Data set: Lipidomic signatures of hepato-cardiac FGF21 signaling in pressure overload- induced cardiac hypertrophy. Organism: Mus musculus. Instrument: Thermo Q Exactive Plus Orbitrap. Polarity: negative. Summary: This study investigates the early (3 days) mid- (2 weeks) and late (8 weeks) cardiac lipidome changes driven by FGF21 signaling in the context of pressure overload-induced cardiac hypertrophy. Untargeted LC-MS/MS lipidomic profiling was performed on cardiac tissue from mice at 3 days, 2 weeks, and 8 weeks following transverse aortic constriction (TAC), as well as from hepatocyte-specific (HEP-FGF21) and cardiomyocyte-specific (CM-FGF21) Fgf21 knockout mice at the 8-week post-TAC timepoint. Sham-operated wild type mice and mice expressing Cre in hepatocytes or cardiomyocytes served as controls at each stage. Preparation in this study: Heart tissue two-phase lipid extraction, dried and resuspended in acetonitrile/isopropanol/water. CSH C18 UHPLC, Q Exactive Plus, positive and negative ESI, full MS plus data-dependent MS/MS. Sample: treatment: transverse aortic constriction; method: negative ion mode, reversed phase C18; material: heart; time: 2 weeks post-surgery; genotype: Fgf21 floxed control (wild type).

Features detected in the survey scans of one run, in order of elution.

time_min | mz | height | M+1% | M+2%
12.89 | 212.997 | 9.7e4 | - | -
12.89 | 256.906 | 9.6e4 | - | -
12.91 | 322.798 | 7.0e4 | - | -
12.92 | 212.910 | 3.4e5 | - | -
12.92 | 303.008 | 7.7e4 | - | -
12.93 | 218.988 | 1.5e5 | - | -
12.93 | 230.987 | 7.3e4 | - | -
12.94 | 188.997 | 1.4e5 | - | -
12.94 | 633.037 | 7.3e4 | - | -
12.96 | 265.011 | 1.0e5 | - | -
12.96 | 925.491 | 6.8e4 | - | -
12.96 | 252.991 | 6.7e4 | - | -
12.97 | 748.541 | 1.1e5 | - | -
12.97 | 629.025 | 7.1e4 | - | -
12.97 | 435.028 | 6.8e4 | - | -
12.98 | 914.605 | 2.8e5 | 65 | 22
12.98 | 212.997 | 1.3e5 | - | -
12.98 | 283.001 | 1.2e5 | - | -
12.98 | 202.993 | 1.0e5 | - | -
12.98 | 690.478 | 8.9e4 | - | -
12.98 | 401.006 | 8.8e4 | - | -
12.98 | 315.008 | 8.1e4 | - | -
12.98 | 643.041 | 7.7e4 | - | -
12.98 | 337.010 | 6.6e4 | - | -
12.99 | 626.530 | 2.2e5 | - | -
12.99 | 233.004 | 1.4e5 | - | -
12.99 | 383.016 | 1.1e5 | - | -
12.99 | 152.996 | 1.0e5 | - | -
12.99 | 339.009 | 9.6e4 | - | -
12.99 | 615.046 | 8.6e4 | - | -
12.99 | 332.999 | 8.4e4 | - | -
12.99 | 289.012 | 7.7e4 | - | -
12.99 | 483.009 | 7.6e4 | - | -
12.99 | 817.618 | 7.6e4 | - | -
12.99 | 403.022 | 6.9e4 | - | -
12.99 | 182.986 | 6.8e4 | - | -
12.99 | 347.014 | 6.7e4 | - | -
13.01 | 704.546 | 3.5e5 | 51 | -
13.01 | 353.005 | 8.7e4 | - | -
13.01 | 547.022 | 8.3e4 | - | -
13.01 | 583.040 | 8.2e4 | - | -
13.01 | 451.003 | 7.3e4 | - | -
13.01 | 625.050 | 7.2e4 | - | -
13.01 | 565.049 | 7.2e4 | - | -
13.01 | 590.554 | 6.6e4 | - | -
13.01 | 190.993 | 6.6e4 | - | -
13.01 | 244.985 | 6.6e4 | - | -
13.01 | 605.044 | 6.6e4 | - | -
13.02 | 662.574 | 2.5e5 | 40 | -
13.02 | 264.991 | 8.0e4 | - | -
13.02 | 389.006 | 7.6e4 | - | -
13.02 | 555.009 | 7.2e4 | - | -
13.02 | 431.016 | 6.8e4 | - | -
13.02 | 240.990 | 6.5e4 | - | -
13.04 | 206.988 | 1.0e5 | - | -
13.04 | 245.004 | 9.7e4 | - | -
13.04 | 393.020 | 8.5e4 | - | -
13.04 | 230.988 | 8.4e4 | - | -
13.04 | 883.456 | 8.1e4 | - | -
13.04 | 336.994 | 7.7e4 | - | -
13.04 | 611.034 | 7.7e4 | - | -
13.04 | 453.018 | 6.7e4 | - | -
13.04 | 509.025 | 6.6e4 | - | -
13.04 | 661.032 | 6.5e4 | - | -
13.05 | 782.572 | 3.8e5 | 44 | -
13.05 | 1490.117 | 3.2e5 | 81 | 36
13.05 | 892.487 | 3.0e5 | - | -
13.05 | 812.543 | 2.1e5 | 41 | -
13.05 | 866.593 | 1.7e5 | - | -
13.05 | 1007.554 | 1.0e5 | 71 | -
13.05 | 423.008 | 1.0e5 | - | -
13.05 | 297.163 | 8.4e4 | - | -
13.05 | 445.012 | 8.3e4 | - | -
13.05 | 223.019 | 7.9e4 | - | -
13.05 | 335.014 | 7.9e4 | - | -
13.05 | 495.029 | 7.9e4 | - | -
13.05 | 792.556 | 7.1e4 | - | -
13.05 | 565.012 | 7.0e4 | - | -
13.05 | 431.033 | 6.8e4 | - | -
13.07 | 447.028 | 9.5e4 | - | -
13.07 | 320.998 | 7.8e4 | - | -
13.07 | 575.053 | 7.0e4 | - | -
13.07 | 1006.555 | 6.7e4 | - | -
13.07 | 363.010 | 6.7e4 | - | -
13.07 | 255.006 | 6.6e4 | - | -
13.07 | 657.057 | 6.6e4 | - | -
13.08 | 760.565 | 2.0e5 | 42 | -
13.08 | 890.629 | 1.5e5 | 59 | -
13.08 | 816.577 | 1.1e5 | 46 | -
13.08 | 892.609 | 9.8e4 | 62 | -
13.08 | 238.995 | 8.0e4 | - | -
13.08 | 537.018 | 7.5e4 | - | -
13.08 | 413.026 | 7.1e4 | - | -
13.08 | 557.025 | 7.0e4 | - | -
13.08 | 627.029 | 6.9e4 | - | -
13.08 | 461.044 | 6.6e4 | - | -
13.08 | 348.993 | 6.5e4 | - | -
13.08 | 467.014 | 6.5e4 | - | -
13.09 | 698.550 | 3.6e5 | 48 | -
13.09 | 473.283 | 1.7e5 | 43 | -
13.09 | 867.596 | 1.1e5 | - | -
13.09 | 194.923 | 8.5e4 | - | -
13.09 | 802.561 | 7.5e4 | - | -
13.10 | 868.610 | 1.5e5 | - | -
13.10 | 851.565 | 1.0e5 | - | -
13.10 | 485.025 | 7.4e4 | - | -
13.10 | 158.892 | 7.1e4 | - | -
13.10 | 697.050 | 6.8e4 | - | -
13.12 | 896.640 | 1.8e5 | - | -
13.12 | 804.593 | 1.6e5 | - | -
13.12 | 946.655 | 6.9e4 | - | -
13.12 | 473.005 | 6.7e4 | - | -
13.12 | 581.024 | 6.6e4 | - | -
13.13 | 931.623 | 3.7e5 | 57 | 19
13.13 | 852.658 | 3.7e5 | - | -
13.13 | 966.575 | 3.5e5 | 62 | 17
13.13 | 1355.843 | 3.1e5 | 67 | -
13.13 | 653.548 | 3.0e5 | 43 | -
13.13 | 920.640 | 2.9e5 | 50 | -
13.13 | 757.614 | 2.0e5 | 77 | -
13.13 | 704.545 | 2.0e5 | - | -
13.13 | 797.580 | 1.8e5 | - | -
13.13 | 943.501 | 1.7e5 | - | -
13.13 | 966.635 | 1.5e5 | - | -
13.13 | 747.519 | 7.6e4 | - | -
13.13 | 762.509 | 6.7e4 | - | -
13.15 | 790.541 | 4.0e5 | - | -
13.15 | 757.627 | 2.2e5 | 57 | -
13.15 | 826.643 | 2.1e5 | - | -
13.15 | 807.617 | 2.0e5 | 62 | -
13.15 | 965.576 | 1.9e5 | - | -
13.15 | 834.636 | 1.6e5 | 61 | -
13.15 | 626.549 | 1.5e5 | 45 | -
13.15 | 766.540 | 1.4e5 | 50 | -
13.15 | 245.004 | 8.6e4 | - | -
13.15 | 869.648 | 7.6e4 | - | -
13.15 | 746.514 | 7.2e4 | - | -
13.15 | 862.635 | 7.1e4 | - | -
13.15 | 619.022 | 6.6e4 | - | -
13.17 | 878.593 | 3.0e5 | 57 | 20
13.17 | 842.593 | 2.7e5 | 53 | -
13.17 | 774.545 | 2.1e5 | 55 | -
13.17 | 919.501 | 1.9e5 | 50 | -
13.17 | 870.497 | 1.7e5 | 74 | -
13.17 | 834.530 | 1.3e5 | - | -
13.18 | 790.598 | 2.8e5 | 48 | -
13.18 | 1155.803 | 2.4e5 | 83 | -
13.18 | 677.546 | 1.0e5 | - | -
13.18 | 918.502 | 7.1e4 | - | -
13.18 | 826.562 | 6.8e4 | - | -
13.18 | 185.002 | 6.6e4 | - | -
13.19 | 754.577 | 2.3e5 | 56 | -
13.19 | 854.593 | 1.5e5 | 66 | -
13.19 | 716.561 | 7.7e4 | - | -
13.19 | 805.596 | 6.9e4 | - | -
13.19 | 303.008 | 6.7e4 | - | -
13.21 | 850.561 | 1.6e5 | - | -
13.21 | 868.644 | 1.1e5 | - | -
13.21 | 742.541 | 9.4e4 | - | -
13.21 | 736.566 | 8.5e4 | - | -
13.21 | 417.017 | 7.7e4 | - | -
13.21 | 403.021 | 7.5e4 | - | -
13.22 | 904.609 | 9.3e4 | - | -
13.22 | 996.556 | 7.8e4 | - | -
13.22 | 995.554 | 6.6e4 | - | -
13.24 | 766.577 | 2.0e5 | 44 | -
13.24 | 762.582 | 8.4e4 | - | -
13.24 | 977.522 | 7.2e4 | - | -
13.24 | 189.007 | 6.6e4 | - | -
13.25 | 688.589 | 3.5e5 | - | -
13.25 | 908.640 | 2.0e5 | 71 | -
13.25 | 783.630 | 1.8e5 | - | -
13.25 | 481.333 | 1.7e5 | - | -
13.25 | 569.024 | 8.5e4 | - | -
13.25 | 511.040 | 7.8e4 | - | -
13.26 | 928.518 | 3.1e5 | - | -
13.26 | 870.564 | 2.8e5 | 44 | -
13.26 | 900.508 | 1.8e5 | - | -
13.26 | 633.558 | 1.6e5 | - | -
13.26 | 860.650 | 1.1e5 | 47 | -
13.26 | 991.592 | 9.6e4 | - | -
13.26 | 927.506 | 9.3e4 | - | -
13.26 | 187.941 | 8.2e4 | - | -
13.26 | 577.032 | 8.1e4 | - | -
13.26 | 527.035 | 7.5e4 | - | -
13.26 | 623.054 | 7.5e4 | - | -
13.26 | 477.018 | 7.3e4 | - | -
13.26 | 591.048 | 6.9e4 | - | -
13.28 | 783.640 | 1.4e5 | - | -
13.28 | 833.632 | 1.2e5 | - | -
13.28 | 932.535 | 9.2e4 | - | -
13.28 | 463.023 | 8.7e4 | - | -
13.28 | 481.013 | 8.4e4 | - | -
13.28 | 559.041 | 8.3e4 | - | -
13.28 | 477.038 | 8.2e4 | - | -
13.28 | 559.022 | 7.3e4 | - | -
13.28 | 609.038 | 7.2e4 | - | -
13.29 | 957.638 | 1.7e5 | 59 | -
13.29 | 992.590 | 1.5e5 | 63 | -
13.29 | 784.632 | 1.2e5 | - | -
13.29 | 449.024 | 8.1e4 | - | -
13.29 | 475.022 | 7.2e4 | - | -
13.29 | 673.052 | 6.8e4 | - | -
13.31 | 220.887 | 3.8e5 | - | -
13.31 | 764.551 | 2.8e5 | - | -
13.31 | 1178.779 | 2.5e5 | - | -
13.31 | 222.884 | 2.1e5 | - | -
13.31 | 162.892 | 1.2e5 | - | -
13.31 | 381.020 | 8.9e4 | - | -
13.31 | 1211.752 | 7.9e4 | 96 | -
13.31 | 187.097 | 7.6e4 | - | -
13.31 | 503.016 | 6.6e4 | - | -
13.33 | 1152.765 | 3.2e5 | - | -
13.33 | 910.656 | 2.9e5 | 53 | -
13.33 | 612.558 | 2.7e5 | - | -
13.33 | 829.646 | 1.2e5 | - | -
13.33 | 869.612 | 9.2e4 | - | -
13.33 | 212.997 | 8.1e4 | - | -
13.33 | 255.006 | 7.9e4 | - | -
13.33 | 835.534 | 7.5e4 | - | -
13.34 | 673.574 | 1.7e5 | - | -
13.34 | 822.600 | 1.7e5 | - | -
13.34 | 724.572 | 1.2e5 | - | -
13.34 | 259.901 | 7.3e4 | - | -
13.34 | 367.021 | 6.8e4 | - | -
13.34 | 223.019 | 6.7e4 | - | -
13.35 | 732.556 | 3.0e5 | 30 | -
13.35 | 774.581 | 2.9e5 | 57 | -
13.35 | 712.566 | 2.8e5 | 41 | -
13.35 | 201.858 | 1.9e5 | - | -
13.35 | 854.609 | 1.6e5 | - | -
13.35 | 742.577 | 1.1e5 | - | -
13.35 | 856.608 | 7.8e4 | 61 | -
13.35 | 399.010 | 7.7e4 | - | -
13.35 | 245.004 | 7.3e4 | - | -
13.35 | 335.014 | 6.8e4 | - | -
13.37 | 258.901 | 2.7e5 | - | -
13.37 | 212.910 | 2.5e5 | - | -
13.37 | 851.475 | 1.7e5 | - | -
13.37 | 802.471 | 1.5e5 | - | -
13.37 | 803.629 | 1.5e5 | - | -
13.37 | 341.858 | 8.2e4 | - | -
13.37 | 215.845 | 7.1e4 | - | -
13.37 | 230.987 | 7.0e4 | - | -
13.38 | 198.864 | 1.1e5 | - | -
13.38 | 953.523 | 1.0e5 | - | -
13.40 | 880.609 | 8.8e4 | 69 | -
13.40 | 531.027 | 6.6e4 | - | -
13.42 | 868.645 | 3.3e5 | 45 | -
13.42 | 828.487 | 3.2e5 | 60 | -
13.42 | 877.490 | 2.7e5 | - | -
13.42 | 876.492 | 1.5e5 | - | -
13.42 | 895.664 | 1.4e5 | - | -
13.42 | 898.656 | 1.3e5 | - | -
13.42 | 708.616 | 1.2e5 | - | -
13.42 | 342.856 | 1.0e5 | - | -
13.44 | 927.507 | 2.0e5 | - | -
13.44 | 762.603 | 1.7e5 | - | -
13.44 | 505.333 | 6.9e4 | - | -
13.46 | 874.665 | 3.8e5 | - | -
13.46 | 1005.607 | 2.8e5 | - | -
13.46 | 791.544 | 2.7e5 | - | -
13.46 | 160.973 | 2.4e5 | - | -
13.46 | 925.663 | 2.2e5 | 68 | -
13.46 | 300.992 | 1.2e5 | - | -
13.46 | 501.000 | 7.7e4 | - | -
13.48 | 156.980 | 3.7e5 | - | -
13.48 | 784.588 | 2.8e5 | 63 | -
13.48 | 885.611 | 1.8e5 | - | -
13.48 | 870.660 | 1.5e5 | - | -
13.48 | 239.014 | 7.5e4 | - | -
13.48 | 315.028 | 7.3e4 | - | -
13.48 | 497.025 | 7.1e4 | - | -
13.50 | 726.626 | 1.6e5 | - | -
13.50 | 242.176 | 9.6e4 | - | -
13.50 | 747.519 | 7.6e4 | - | -
13.52 | 979.592 | 3.5e5 | - | -
13.52 | 899.647 | 3.1e5 | 83 | 37
13.52 | 863.687 | 3.1e5 | 38 | -
13.52 | 844.644 | 3.1e5 | - | -
13.52 | 700.611 | 2.6e5 | - | -
13.52 | 349.014 | 9.0e4 | - | -
13.52 | 340.860 | 8.0e4 | - | -
13.52 | 591.048 | 6.4e4 | - | -
13.54 | 918.624 | 1.6e5 | 52 | -
13.54 | 319.003 | 8.9e4 | - | -
13.54 | 487.021 | 8.8e4 | - | -
13.54 | 319.039 | 7.8e4 | - | -
13.54 | 397.031 | 7.5e4 | - | -
13.54 | 515.052 | 7.0e4 | - | -
13.54 | 803.629 | 6.8e4 | - | -
13.54 | 591.028 | 6.7e4 | - | -
13.54 | 541.031 | 6.6e4 | - | -
13.55 | 833.612 | 1.7e5 | - | -
13.55 | 974.616 | 1.4e5 | - | -
13.55 | 321.018 | 8.5e4 | - | -
13.55 | 365.025 | 8.2e4 | - | -
13.55 | 367.021 | 8.0e4 | - | -
13.55 | 543.047 | 7.5e4 | - | -
13.55 | 750.582 | 7.0e4 | - | -
13.55 | 599.015 | 6.9e4 | - | -
13.55 | 195.007 | 6.8e4 | - | -
13.55 | 513.019 | 6.4e4 | - | -
13.56 | 686.577 | 1.7e5 | - | -
13.56 | 1009.570 | 1.5e5 | - | -
13.56 | 176.997 | 9.3e4 | - | -
13.56 | 183.006 | 8.3e4 | - | -
13.56 | 583.040 | 7.7e4 | - | -
13.56 | 385.031 | 7.5e4 | - | -
13.56 | 561.037 | 7.5e4 | - | -
13.56 | 164.996 | 6.9e4 | - | -
13.57 | 883.692 | 3.4e5 | 43 | -
13.57 | 1187.753 | 3.0e5 | 66 | 31
13.57 | 854.503 | 2.3e5 | 66 | -
13.57 | 903.507 | 1.9e5 | 49 | -
13.57 | 842.608 | 9.4e4 | - | -
13.57 | 579.028 | 8.4e4 | - | -
13.57 | 850.610 | 7.1e4 | 84 | -
13.59 | 816.593 | 3.4e5 | 53 | -
13.59 | 792.592 | 1.7e5 | 42 | -
13.59 | 1008.571 | 7.8e4 | - | -
13.59 | 401.043 | 6.9e4 | - | -
13.59 | 545.025 | 6.5e4 | - | -
13.60 | 870.624 | 3.0e5 | 49 | -
13.61 | 743.609 | 3.6e5 | 50 | -
13.61 | 936.672 | 2.6e5 | 52 | -
13.61 | 702.572 | 1.4e5 | - | -
13.61 | 798.661 | 8.8e4 | - | -
13.61 | 1008.609 | 7.2e4 | - | -
13.61 | 303.008 | 6.5e4 | - | -
13.61 | 449.024 | 6.4e4 | - | -
13.62 | 925.664 | 1.7e5 | 52 | -
13.62 | 973.664 | 8.4e4 | - | -
13.62 | 413.006 | 6.8e4 | - | -
13.63 | 323.014 | 1.5e5 | - | -
13.63 | 209.004 | 1.3e5 | - | -
13.63 | 447.028 | 8.0e4 | - | -
13.63 | 433.049 | 7.2e4 | - | -
13.63 | 875.669 | 6.7e4 | - | -
13.65 | 910.656 | 2.9e5 | 70 | -
13.65 | 750.557 | 2.3e5 | - | -
13.65 | 592.570 | 2.2e5 | - | -
13.65 | 259.001 | 1.8e5 | - | -
13.65 | 783.611 | 1.2e5 | - | -
13.65 | 315.008 | 8.7e4 | - | -
13.65 | 245.004 | 8.5e4 | - | -
13.65 | 609.038 | 8.4e4 | - | -
13.65 | 353.025 | 8.2e4 | - | -
13.65 | 1213.767 | 7.7e4 | 65 | -
13.65 | 207.004 | 7.5e4 | - | -
13.65 | 633.037 | 7.4e4 | - | -
13.65 | 219.004 | 7.2e4 | - | -
13.65 | 643.041 | 7.1e4 | - | -
13.65 | 461.044 | 7.1e4 | - | -
13.65 | 481.333 | 7.1e4 | - | -
13.65 | 665.044 | 7.0e4 | - | -
13.65 | 459.028 | 6.9e4 | - | -
13.65 | 403.002 | 6.8e4 | - | -
13.65 | 543.028 | 6.7e4 | - | -
13.65 | 557.026 | 6.5e4 | - | -
13.67 | 830.609 | 1.5e5 | - | -
13.67 | 782.610 | 1.5e5 | - | -
13.67 | 533.043 | 9.2e4 | - | -
13.67 | 629.025 | 7.5e4 | - | -
13.68 | 805.597 | 3.6e5 | - | -
13.68 | 872.512 | 3.3e5 | 54 | -
13.68 | 670.600 | 3.0e5 | 36 | -
13.68 | 921.517 | 2.9e5 | 54 | -
13.68 | 844.644 | 2.4e5 | - | -
13.68 | 258.901 | 1.9e5 | - | -
13.68 | 201.858 | 1.5e5 | - | -
13.68 | 840.574 | 1.4e5 | - | -
13.68 | 920.518 | 1.1e5 | - | -
13.68 | 727.585 | 1.1e5 | - | -
13.68 | 248.999 | 6.6e4 | - | -
13.70 | 682.600 | 1.9e5 | 55 | -
13.70 | 894.624 | 1.4e5 | 61 | -
13.70 | 1072.739 | 1.2e5 | - | -
13.70 | 419.033 | 1.0e5 | - | -
13.70 | 479.034 | 9.0e4 | - | -
13.70 | 212.997 | 7.7e4 | - | -
13.72 | 742.577 | 2.2e5 | 54 | -
13.72 | 831.596 | 7.6e4 | - | -
13.72 | 399.027 | 7.1e4 | - | -
13.72 | 527.035 | 6.9e4 | - | -
13.72 | 489.018 | 6.9e4 | - | -
13.72 | 593.044 | 6.8e4 | - | -
13.73 | 974.661 | 1.7e5 | - | -
13.73 | 305.023 | 1.2e5 | - | -
13.73 | 1098.754 | 9.8e4 | - | -
13.73 | 230.988 | 9.0e4 | - | -
13.73 | 625.050 | 7.2e4 | - | -
13.73 | 189.007 | 7.0e4 | - | -
13.73 | 617.026 | 6.9e4 | - | -
13.73 | 264.991 | 6.6e4 | - | -
13.73 | 335.014 | 6.5e4 | - | -
13.73 | 627.029 | 6.4e4 | - | -
13.75 | 656.557 | 3.5e5 | 54 | -
13.75 | 618.586 | 3.0e5 | - | -
13.75 | 686.577 | 3.0e5 | - | -
